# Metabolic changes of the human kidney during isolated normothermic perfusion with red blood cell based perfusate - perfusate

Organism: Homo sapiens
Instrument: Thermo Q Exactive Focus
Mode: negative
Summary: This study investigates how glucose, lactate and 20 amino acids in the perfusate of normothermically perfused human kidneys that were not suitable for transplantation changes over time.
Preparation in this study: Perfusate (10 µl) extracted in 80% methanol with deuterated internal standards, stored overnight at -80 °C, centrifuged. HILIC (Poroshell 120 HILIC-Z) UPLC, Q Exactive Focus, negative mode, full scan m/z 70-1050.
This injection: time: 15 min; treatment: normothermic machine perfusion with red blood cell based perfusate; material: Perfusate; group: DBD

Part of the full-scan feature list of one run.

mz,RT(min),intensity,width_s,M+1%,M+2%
372.970,18.69,4.2e4,32,-,-
348.103,18.69,1.4e5,433,-,-
122.025,18.69,3.4e4,35,-,-
334.848,18.70,2.8e5,130,-,-
130.060,18.70,3.4e4,6,-,-
175.017,18.70,7.9e4,6,-,-
408.888,18.72,8.6e4,48,-,-
430.836,18.72,7.0e4,46,-,-
353.858,18.72,6.8e4,49,-,-
298.894,18.76,3.7e4,32,-,-
157.005,18.77,1.1e5,474,-,-
76.970,18.78,9.0e4,3,-,-
174.895,18.78,6.8e4,18,-,-
313.900,18.78,3.9e4,42,-,-
174.899,18.78,3.8e4,6,-,-
390.877,18.78,5.5e4,45,-,-
175.020,18.81,6.2e4,19,-,-
119.070,18.81,5.0e4,21,-,-
76.970,18.81,8.7e4,2,-,-
125.900,18.85,3.3e4,10,-,-
184.994,18.88,1.1e5,335,-,-
467.047,18.88,4.1e4,46,-,-
294.993,18.88,1.5e5,62,-,-
294.890,18.88,1.3e5,58,-,-
235.922,18.88,1.0e5,53,-,-
76.970,18.88,8.6e4,6,-,-
428.911,18.88,3.6e4,25,-,-
125.900,18.89,3.9e4,11,-,-
158.952,18.89,3.5e4,7,-,-
112.955,18.90,4.3e4,85,-,-
254.930,18.91,6.9e4,43,-,-
253.933,18.92,8.9e4,55,-,-
156.005,18.93,1.9e5,551,-,-
162.982,18.93,9.0e4,617,-,-
130.060,18.94,3.4e4,24,-,-
344.997,18.94,3.2e4,52,-,-
76.970,18.94,7.8e4,1,-,-
293.997,18.95,4.1e4,48,-,-
76.970,18.97,9.7e4,6,-,-
356.907,18.97,3.9e4,53,-,-
254.938,18.97,3.9e4,52,-,-
114.936,18.99,4.1e4,71,-,-
343.994,19.00,2.5e5,54,-,-
111.000,19.00,5.9e4,438,-,-
78.959,19.00,4.9e4,10,-,-
388.893,19.00,4.9e4,48,-,-
148.973,19.00,4.1e4,264,-,-
391.008,19.00,3.3e4,21,-,-
188.059,19.01,4.6e4,97,-,-
424.077,19.01,4.4e4,109,-,-
96.960,19.05,8.3e4,57,-,-
350.861,19.05,3.8e4,79,-,-
190.035,19.05,3.4e4,61,-,-
167.987,19.08,4.8e4,271,-,-
76.970,19.12,9.6e4,4,-,-
288.082,19.12,9.0e4,25,-,-
136.991,19.12,7.0e4,173,-,-
357.103,19.12,4.4e4,86,-,-
286.916,19.12,4.0e4,68,-,-
436.059,19.12,1.1e5,152,-,-
265.147,19.12,7.7e4,74,-,-
79.956,19.12,3.2e4,3,-,-
92.034,19.13,1.8e5,54,-,-
119.001,19.14,5.3e4,16,-,-
174.895,19.14,3.9e4,3,-,-
125.900,19.15,3.6e4,5,-,-
285.919,19.16,8.0e4,89,-,-
270.888,19.16,4.4e4,77,-,-
174.899,19.16,4.4e4,24,-,-
288.949,19.16,3.2e4,58,-,-
119.070,19.17,5.4e4,6,-,-
175.019,19.17,3.7e4,10,-,-
139.007,19.18,3.9e4,54,-,-
125.900,19.18,3.8e4,4,-,-
168.980,19.23,1.5e5,369,-,-
174.894,19.23,3.5e4,16,-,-
76.970,19.24,1.0e5,5,-,-
118.999,19.25,4.3e4,4,-,-
78.958,19.25,4.6e4,7,-,-
316.044,19.27,1.4e5,56,-,-
292.086,19.28,1.2e5,52,-,-
78.959,19.28,4.1e4,5,-,-
79.956,19.29,3.3e4,11,-,-
125.900,19.30,4.1e4,7,-,-
213.963,19.31,4.4e4,64,-,-
125.900,19.32,4.3e4,5,-,-
119.070,19.32,4.2e4,7,-,-
158.952,19.33,7.7e4,43,-,-
270.062,19.33,3.9e4,52,-,-
78.958,19.33,3.3e4,6,-,-
96.977,19.35,1.4e5,108,-,-
236.929,19.35,6.8e4,48,-,-
289.075,19.40,2.2e5,63,16,-
76.970,19.40,1.0e5,11,-,-
290.107,19.41,3.2e4,55,-,-
273.883,19.41,1.5e5,199,-,-
125.900,19.42,3.5e4,8,-,-
125.900,19.43,4.9e4,8,-,-
79.956,19.43,3.2e4,2,-,-
118.999,19.48,4.5e4,8,-,-
76.970,19.48,1.1e5,3,-,-
79.956,19.50,3.4e4,16,-,-
288.081,19.55,1.1e5,3,-,-
96.977,19.58,1.3e5,17,-,-
125.900,19.58,4.4e4,10,-,-
272.063,19.58,1.1e5,100,-,-
76.970,19.59,1.1e5,13,-,-
140.986,19.62,7.2e4,2,-,-
615.174,19.64,8.2e4,105,-,-
140.986,19.64,6.9e4,11,-,-
174.899,19.64,4.4e4,47,-,-
147.946,19.65,5.0e4,162,-,-
125.900,19.67,3.7e4,7,-,-
288.082,19.67,1.1e5,109,-,-
368.081,19.68,1.2e5,145,-,-
186.077,19.68,8.7e4,125,-,-
232.979,19.76,1.5e5,153,-,-
119.001,19.76,4.5e4,7,-,-
76.970,19.76,1.2e5,3,-,-
125.900,19.76,4.3e4,5,-,-
229.119,19.81,6.1e4,96,-,-
119.070,19.81,3.4e4,8,-,-
79.956,19.82,3.3e4,8,-,-
125.900,19.83,3.8e4,6,-,-
244.961,19.83,7.7e4,228,-,-
248.989,19.83,4.2e4,62,-,-
140.986,19.84,6.2e4,8,-,-
154.947,19.87,1.2e5,165,-,-
220.971,19.88,6.3e4,89,-,-
157.976,19.88,5.3e4,215,-,-
125.900,19.90,4.3e4,7,-,-
249.986,19.94,3.8e4,61,-,-
292.114,19.94,3.7e4,79,-,-
76.970,19.95,1.3e5,5,-,-
119.069,19.98,4.4e4,26,-,-
348.934,19.99,3.8e4,86,-,-
76.970,20.00,1.2e5,3,-,-
119.001,20.01,3.9e4,9,-,-
125.900,20.03,4.1e4,14,-,-
76.970,20.05,1.2e5,2,-,-
555.153,20.07,2.4e5,162,-,-
168.050,20.07,1.5e5,277,-,-
557.150,20.07,4.6e4,106,-,-
119.070,20.07,3.4e4,2,-,-
140.986,20.09,5.4e4,4,-,-
119.070,20.12,4.0e4,2,-,-
96.977,20.13,1.4e5,30,-,-
153.992,20.15,3.9e4,236,-,-
125.900,20.17,3.9e4,9,-,-
214.022,20.18,3.9e4,78,-,-
119.001,20.18,3.7e4,2,-,-
96.977,20.24,1.4e5,4,-,-
119.000,20.24,4.0e4,8,-,-
173.957,20.25,9.8e4,169,-,-
119.070,20.26,3.2e4,5,-,-
210.931,20.26,8.8e4,108,-,-
151.026,20.27,1.1e5,156,-,-
313.930,20.29,5.0e4,107,-,-
236.953,20.30,1.0e5,120,-,-
96.977,20.31,1.5e5,8,-,-
140.986,20.31,5.7e4,20,-,-
208.934,20.31,2.1e5,110,-,-
125.900,20.33,3.7e4,6,-,-
556.155,20.35,7.1e4,131,-,-
304.078,20.36,4.6e4,97,-,-
232.924,20.36,3.4e4,111,-,-
237.949,20.37,1.2e5,103,-,-
96.977,20.43,1.5e5,5,-,-
76.970,20.43,1.4e5,28,-,-
96.977,20.48,1.4e5,3,-,-
119.000,20.52,3.7e4,9,-,-
96.985,20.53,4.0e4,244,-,-
119.069,20.56,3.4e4,8,-,-
96.977,20.56,1.5e5,4,-,-
76.970,20.57,1.3e5,2,-,-
140.986,20.57,5.3e4,141,-,-
119.000,20.62,3.3e4,8,-,-
96.977,20.65,1.4e5,4,-,-
76.970,20.65,1.4e5,5,-,-
119.070,20.67,3.4e4,11,-,-
364.055,20.68,9.7e4,191,-,-
125.900,20.69,3.7e4,24,-,-
308.060,20.70,1.0e5,193,-,-
96.977,20.71,1.4e5,4,-,-
143.915,20.74,1.3e5,214,-,-
95.980,20.76,2.4e5,290,-,-
76.970,20.76,1.5e5,8,-,-
125.900,20.77,3.9e4,4,-,-
96.977,20.77,1.5e5,4,-,-
144.975,20.77,6.4e4,244,-,-
119.001,20.79,3.3e4,11,-,-
96.977,20.81,1.4e5,2,-,-
125.900,20.83,3.2e4,5,-,-
96.977,20.85,1.4e5,3,-,-
160.892,20.85,4.1e4,203,-,-
76.970,20.87,1.4e5,6,-,-
125.900,20.87,3.3e4,7,-,-
96.977,20.90,1.5e5,3,-,-
316.889,20.93,7.0e4,168,-,-
96.977,20.97,1.4e5,5,-,-
